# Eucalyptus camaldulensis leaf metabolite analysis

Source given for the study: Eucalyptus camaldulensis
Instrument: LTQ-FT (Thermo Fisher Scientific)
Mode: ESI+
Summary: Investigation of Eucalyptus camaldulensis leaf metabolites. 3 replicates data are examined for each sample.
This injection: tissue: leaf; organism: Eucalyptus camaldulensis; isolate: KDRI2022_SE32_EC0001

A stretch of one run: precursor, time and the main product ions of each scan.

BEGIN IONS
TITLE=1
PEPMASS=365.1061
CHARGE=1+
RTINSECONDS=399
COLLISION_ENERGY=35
185.049 65
203.053 100
END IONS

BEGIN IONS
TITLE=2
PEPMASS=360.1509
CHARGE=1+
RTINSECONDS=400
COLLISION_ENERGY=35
127.061 4
145.030 4
163.020 6
180.136 5
181.027 2
198.125 7
243.111 8
258.834 4
263.993 2
276.768 6
288.887 18
306.361 1
307.001 14
324.147 19
324.968 100
341.369 2
342.421 31
343.027 58
351.097 2
END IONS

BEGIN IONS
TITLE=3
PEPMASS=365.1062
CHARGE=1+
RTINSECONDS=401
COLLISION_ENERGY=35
185.039 65
203.059 100
347.166 1
END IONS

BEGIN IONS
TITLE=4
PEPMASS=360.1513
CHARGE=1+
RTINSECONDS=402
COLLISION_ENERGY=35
127.136 4
145.095 4
163.014 6
180.032 6
180.990 2
198.165 8
243.203 11
254.155 1
259.164 1
263.884 1
276.717 7
288.852 15
306.886 13
324.773 100
342.307 18
342.913 75
351.050 2
END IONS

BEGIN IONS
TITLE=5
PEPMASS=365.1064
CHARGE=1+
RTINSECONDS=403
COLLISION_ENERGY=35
185.136 62
203.046 100
347.176 2
END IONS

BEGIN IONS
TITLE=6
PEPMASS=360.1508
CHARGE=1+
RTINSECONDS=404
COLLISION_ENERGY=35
127.148 5
145.016 4
163.014 6
175.086 3
180.215 7
181.011 2
198.075 16
199.147 2
213.262 2
226.063 3
243.164 24
253.993 3
258.274 2
259.102 3
264.297 3
272.170 4
273.001 2
276.834 9
278.260 2
279.276 4
280.058 2
284.852 2
286.229 1
288.164 3
288.896 12
294.358 2
298.072 2
299.259 1
307.203 5
314.213 5
324.282 19
324.901 89
329.203 1
341.847 12
342.781 100
351.031 7
END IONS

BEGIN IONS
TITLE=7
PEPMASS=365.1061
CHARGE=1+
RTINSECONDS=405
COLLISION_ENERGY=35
185.060 60
203.065 100
347.183 1
END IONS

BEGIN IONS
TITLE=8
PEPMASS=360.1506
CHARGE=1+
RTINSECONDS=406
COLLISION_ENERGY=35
145.088 4
163.058 10
180.054 8
185.117 2
198.212 25
199.124 3
203.200 2
213.132 4
217.118 3
243.129 20
254.228 6
256.118 2
261.108 3
263.828 4
265.044 3
270.217 5
272.211 12
276.765 5
278.990 3
285.228 3
286.358 2
287.105 2
288.356 4
288.973 18
298.257 5
299.981 3
306.788 15
314.000 5
316.139 5
324.250 25
324.970 100
329.085 4
332.129 2
342.276 48
342.905 81
351.175 5
END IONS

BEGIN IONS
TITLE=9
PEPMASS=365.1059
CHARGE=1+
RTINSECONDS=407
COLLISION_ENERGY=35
185.087 64
203.083 100
347.184 2
END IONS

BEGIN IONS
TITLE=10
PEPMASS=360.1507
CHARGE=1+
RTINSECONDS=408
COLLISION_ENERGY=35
127.069 7
144.956 6
163.032 7
173.114 6
180.132 11
191.065 4
198.152 42
199.076 7
212.977 7
217.061 5
227.271 5
228.108 5
243.119 26
245.163 7
254.104 13
259.008 6
261.178 9
270.014 4
272.128 30
278.311 4
286.260 6
288.240 8
289.021 21
298.207 13
300.183 4
306.266 4
306.913 18
314.059 12
316.202 11
324.300 33
324.920 100
327.789 4
332.152 9
342.283 89
343.100 71
351.068 19
END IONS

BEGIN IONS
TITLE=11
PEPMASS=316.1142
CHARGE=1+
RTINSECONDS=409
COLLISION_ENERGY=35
129.130 28
144.103 1
154.163 5
185.161 2
188.044 100
213.071 2
224.129 2
242.121 1
244.171 5
254.231 4
270.126 36
288.154 15
298.145 4
END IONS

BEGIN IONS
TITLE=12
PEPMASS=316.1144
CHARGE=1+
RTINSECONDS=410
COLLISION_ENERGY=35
129.166 29
144.056 1
154.097 7
185.144 2
188.037 100
196.074 1
213.118 2
224.196 2
242.198 1
244.189 6
254.143 5
270.112 36
272.225 1
288.157 15
298.175 4
END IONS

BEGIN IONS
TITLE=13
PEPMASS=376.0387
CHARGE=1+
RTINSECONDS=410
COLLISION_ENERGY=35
307.953 100
END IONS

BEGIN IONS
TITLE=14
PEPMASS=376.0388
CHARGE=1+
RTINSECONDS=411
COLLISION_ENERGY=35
307.988 100
END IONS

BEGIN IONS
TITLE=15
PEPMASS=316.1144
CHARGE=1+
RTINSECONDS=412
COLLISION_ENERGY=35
129.075 29
144.054 1
154.087 7
185.169 2
188.051 100
213.114 2
224.081 3
242.257 1
244.156 5
254.195 5
270.131 35
288.162 14
298.130 4
END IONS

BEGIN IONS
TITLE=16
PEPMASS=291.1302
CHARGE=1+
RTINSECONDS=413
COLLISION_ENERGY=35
112.116 1
113.141 1
115.134 1
116.140 2
157.166 4
158.200 5
175.127 100
185.037 2
210.134 4
213.101 8
217.220 7
228.135 1
229.118 2
231.133 3
232.187 3
245.160 11
256.067 13
273.158 8
274.098 4
END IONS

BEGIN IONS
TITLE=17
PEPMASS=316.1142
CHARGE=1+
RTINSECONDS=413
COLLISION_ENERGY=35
129.077 28
144.068 1
154.199 6
185.178 2
188.101 100
213.118 2
224.100 3
242.177 1
244.190 6
254.218 4
270.147 36
288.134 14
298.146 5
END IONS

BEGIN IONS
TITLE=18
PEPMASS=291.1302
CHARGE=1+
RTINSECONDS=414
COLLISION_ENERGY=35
112.107 1
115.145 1
116.154 2
157.157 4
158.114 6
175.142 100
210.193 4
211.165 1
213.127 8
217.125 7
228.050 2
229.068 1
231.076 3
232.166 2
245.156 10
249.205 1
256.100 13
273.079 7
274.060 4
END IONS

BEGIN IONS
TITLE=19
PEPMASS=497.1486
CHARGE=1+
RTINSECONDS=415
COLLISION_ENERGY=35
175.155 6
212.992 1
307.113 100
327.169 4
345.077 28
349.153 10
403.192 1
405.251 4
421.189 9
423.219 1
451.160 4
453.224 3
461.273 1
479.121 8
END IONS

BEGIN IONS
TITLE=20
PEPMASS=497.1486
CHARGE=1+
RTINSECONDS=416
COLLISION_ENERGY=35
175.086 5
307.110 100
327.088 4
345.094 28
349.205 9
403.198 1
405.151 4
421.159 9
423.204 1
451.261 4
453.229 3
461.224 2
479.122 9
END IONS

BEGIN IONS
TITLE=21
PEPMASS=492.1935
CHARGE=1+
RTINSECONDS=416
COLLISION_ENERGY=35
152.933 1
254.891 2
284.931 6
322.115 1
322.846 9
324.983 6
342.992 12
420.429 1
456.921 7
474.139 21
474.825 100
END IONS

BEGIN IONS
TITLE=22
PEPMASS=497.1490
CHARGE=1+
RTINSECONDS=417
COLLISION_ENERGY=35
175.139 6
213.093 2
307.108 100
327.053 4
345.121 30
349.184 11
403.181 1
405.278 5
421.163 10
435.261 1
447.231 1
451.149 3
453.165 4
479.156 8
END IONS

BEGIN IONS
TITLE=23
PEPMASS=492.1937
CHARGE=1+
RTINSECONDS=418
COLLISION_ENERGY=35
153.119 1
284.906 5
321.339 2
322.854 7
325.001 5
330.191 2
331.195 3
339.945 2
342.914 13
457.233 2
474.772 100
END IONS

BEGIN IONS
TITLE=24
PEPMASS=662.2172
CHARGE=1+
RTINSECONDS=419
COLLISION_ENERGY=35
205.121 2
223.075 3
239.023 2
241.019 5
251.087 6
259.135 12
269.090 14
287.035 59
302.970 7
305.000 64
322.313 8
323.062 25
332.927 10
334.929 2
340.923 2
388.979 7
396.991 3
415.028 16
432.940 11
443.049 3
450.824 23
460.893 6
462.778 3
478.911 100
492.876 2
496.797 12
499.276 2
510.753 3
572.959 2
590.864 10
608.105 10
608.841 15
625.651 2
626.375 15
626.993 8
644.125 2
END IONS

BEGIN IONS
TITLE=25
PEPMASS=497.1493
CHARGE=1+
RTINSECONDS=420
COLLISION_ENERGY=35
175.164 5
213.120 1
307.140 100
327.087 3
345.129 27
349.120 10
403.290 1
405.129 4
421.189 8
423.277 1
451.203 3
453.241 3
461.172 2
479.238 9
END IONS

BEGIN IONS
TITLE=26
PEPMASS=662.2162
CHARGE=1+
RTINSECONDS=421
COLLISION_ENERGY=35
195.176 3
205.013 2
209.017 3
239.129 3
241.128 6
251.072 8
259.023 21
260.989 2
269.078 14
287.089 67
303.160 6
305.089 87
322.192 8
322.901 33
332.901 12
340.963 2
388.925 8
396.487 2
414.863 17
432.931 11
442.851 2
450.911 28
461.039 5
478.429 13
479.061 100
492.681 3
496.429 3
497.096 7
510.524 3
572.751 5
590.555 6
591.223 3
607.945 6
608.769 20
626.036 10
626.829 18
END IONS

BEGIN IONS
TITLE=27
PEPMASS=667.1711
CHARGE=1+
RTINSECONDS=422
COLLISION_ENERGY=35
309.161 2
327.123 20
345.168 11
363.112 100
491.212 2
503.102 2
551.139 20
631.257 1
649.130 11
END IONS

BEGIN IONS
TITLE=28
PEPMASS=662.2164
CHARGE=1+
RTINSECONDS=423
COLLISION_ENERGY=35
189.082 2
212.971 2
223.145 3
239.193 3
241.073 6
250.910 5
259.036 13
269.122 9
287.097 57
303.135 10
305.097 69
322.318 10
323.070 26
332.980 9
340.650 2
389.189 6
397.009 4
415.062 16
432.900 11
443.076 2
450.910 20
461.019 3
478.915 100
496.135 3
496.943 5
510.750 2
572.917 4
590.125 3
591.069 6
607.438 4
608.145 4
608.808 24
625.432 2
626.562 34
644.218 5
645.063 2
END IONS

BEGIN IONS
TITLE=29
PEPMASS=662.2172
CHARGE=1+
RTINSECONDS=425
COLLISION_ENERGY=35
238.938 5
241.170 7
251.071 5
257.152 4
259.078 17
269.159 12
287.038 49
303.005 9
305.140 73
322.289 16
322.982 30
333.026 13
340.839 5
344.839 3
365.108 3
389.041 5
414.890 17
433.013 13
443.030 3
450.781 17
456.234 3
461.064 3
462.757 4
472.339 2
478.390 12
479.007 100
496.711 5
500.138 4
561.378 3
572.422 3
590.691 6
607.654 4
608.738 27
618.312 4
626.408 20
644.136 3
END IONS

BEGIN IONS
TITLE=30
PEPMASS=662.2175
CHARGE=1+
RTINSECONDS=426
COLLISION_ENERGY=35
239.057 3
240.986 7
259.025 30
269.033 13
287.074 92
303.060 16
305.000 100
317.216 3
322.119 4
322.898 57
333.002 7
341.128 6
346.341 4
388.904 8
414.990 25
433.098 11
438.343 5
451.232 8
460.809 4
468.662 5
478.281 15
479.030 100
496.808 10
499.503 4
500.241 12
515.101 4
572.634 8
587.442 9
591.001 9
607.935 15
608.904 27
618.361 4
625.573 8
626.464 29
627.097 18
643.999 13
END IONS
